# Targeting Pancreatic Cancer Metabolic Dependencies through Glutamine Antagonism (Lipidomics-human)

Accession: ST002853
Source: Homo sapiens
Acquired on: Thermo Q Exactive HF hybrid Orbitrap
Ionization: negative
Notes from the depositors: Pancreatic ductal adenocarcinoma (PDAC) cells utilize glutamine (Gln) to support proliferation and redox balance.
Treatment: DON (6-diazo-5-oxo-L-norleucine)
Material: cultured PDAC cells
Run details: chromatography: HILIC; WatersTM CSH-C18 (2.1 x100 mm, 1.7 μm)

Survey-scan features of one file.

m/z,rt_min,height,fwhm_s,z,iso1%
220.2368,10.24,2.1e4,34,-,-
266.7769,10.24,1.9e4,7,-,-
257.9237,10.26,1.1e5,10,-,-
285.0445,10.26,1.1e5,9,-,-
172.9570,10.26,1.1e5,10,-,-
132.9125,10.26,9.6e4,7,-,-
329.9210,10.26,9.2e4,10,-,-
121.4948,10.26,8.4e4,13,-,-
264.7797,10.26,8.1e4,10,-,-
259.9197,10.26,8.1e4,10,-,-
246.0561,10.26,7.9e4,11,-,-
110.9249,10.26,7.7e4,14,-,-
99.9241,10.26,7.3e4,13,-,-
68.9945,10.26,7.2e4,13,-,-
77.7344,10.26,7.0e4,7,-,-
128.0339,10.26,5.9e4,21,-,-
233.9230,10.26,5.8e4,10,-,-
110.9333,10.26,4.3e4,9,-,-
261.0548,10.26,3.6e4,10,-,-
308.0976,10.26,3.4e4,11,-,-
289.0682,10.26,3.3e4,10,-,-
154.9465,10.26,3.3e4,9,-,-
121.4291,10.26,2.9e4,24,-,-
166.8339,10.26,2.6e4,10,-,-
215.0088,10.26,2.6e4,12,-,-
292.8904,10.26,2.5e4,10,-,-
240.7887,10.26,2.5e4,14,-,-
364.8880,10.26,2.4e4,11,-,-
378.0966,10.26,2.4e4,11,-,-
207.0668,10.26,2.4e4,9,-,-
83.0237,10.26,2.4e4,22,-,-
314.7259,10.26,2.4e4,9,-,-
269.0537,10.26,2.2e4,15,-,-
121.5268,10.26,2.1e4,28,-,-
128.8651,10.28,1.1e5,7,-,-
485.9817,10.28,6.6e4,29,-,-
159.8444,10.28,4.5e4,18,-,-
126.0295,10.28,4.5e4,9,-,-
253.2162,10.28,4.1e4,29,-,-
157.1224,10.28,3.9e4,14,-,-
202.8274,10.28,3.8e4,9,-,-
155.9450,10.28,3.6e4,13,-,-
112.0504,10.28,3.3e4,10,-,-
485.8006,10.28,3.2e4,20,-,-
195.9049,10.28,2.9e4,11,-,-
93.4837,10.28,2.7e4,21,-,-
277.9301,10.28,2.3e4,10,-,-
121.4741,10.30,1.2e5,12,-,-
281.2474,10.30,1.1e5,26,1,20
108.9360,10.30,1.1e5,21,-,-
77.7799,10.30,6.7e4,8,-,-
112.9217,10.30,6.3e4,15,-,-
160.8405,10.30,6.2e4,23,-,-
161.8413,10.30,6.1e4,11,-,-
115.0022,10.30,4.5e4,12,-,-
164.8387,10.30,3.8e4,11,-,-
77.7571,10.30,2.7e4,18,-,-
131.0891,10.30,2.4e4,32,-,-
127.0134,10.30,2.4e4,14,-,-
172.9120,10.30,2.1e4,25,-,-
106.0395,10.33,9.6e4,5,-,-
77.7684,10.33,9.2e4,7,-,-
121.5169,10.33,5.1e4,21,-,-
160.8415,10.33,4.0e4,18,-,-
199.0753,10.33,3.1e4,22,-,-
201.8013,10.33,3.0e4,17,-,-
121.5108,10.33,2.7e4,18,-,-
172.8571,10.33,2.1e4,9,-,-
77.7121,10.33,2.1e4,19,-,-
77.7462,10.35,9.5e4,5,-,-
121.5190,10.35,8.6e4,4,-,-
77.7694,10.35,7.2e4,8,-,-
77.7801,10.35,6.6e4,9,-,-
212.7844,10.35,6.0e4,11,-,-
121.4517,10.35,5.7e4,11,-,-
77.7352,10.35,5.7e4,9,-,-
77.7705,10.35,4.2e4,8,-,-
233.1535,10.35,3.5e4,5,-,-
170.3040,10.35,3.4e4,18,-,-
140.9112,10.35,3.4e4,9,-,-
107.0347,10.35,3.3e4,8,-,-
171.3625,10.35,3.3e4,8,-,-
173.8713,10.35,2.9e4,23,-,-
121.5226,10.35,2.9e4,21,-,-
121.4301,10.35,2.8e4,19,-,-
172.2923,10.35,2.7e4,22,-,-
77.7761,10.35,2.5e4,33,-,-
168.3165,10.35,2.3e4,22,-,-
166.9274,10.35,2.2e4,11,-,-
169.3564,10.35,2.2e4,27,-,-
121.4996,10.35,2.0e4,29,-,-
214.7821,10.37,1.3e5,9,-,-
216.7795,10.37,1.3e5,7,-,-
77.7688,10.37,8.4e4,8,-,-
155.8638,10.37,5.9e4,12,-,-
121.4526,10.37,4.8e4,11,-,-
178.8254,10.37,3.9e4,17,-,-
664.1134,10.37,3.2e4,11,-,-
152.8706,10.37,3.0e4,18,-,-
77.7361,10.37,2.6e4,8,-,-
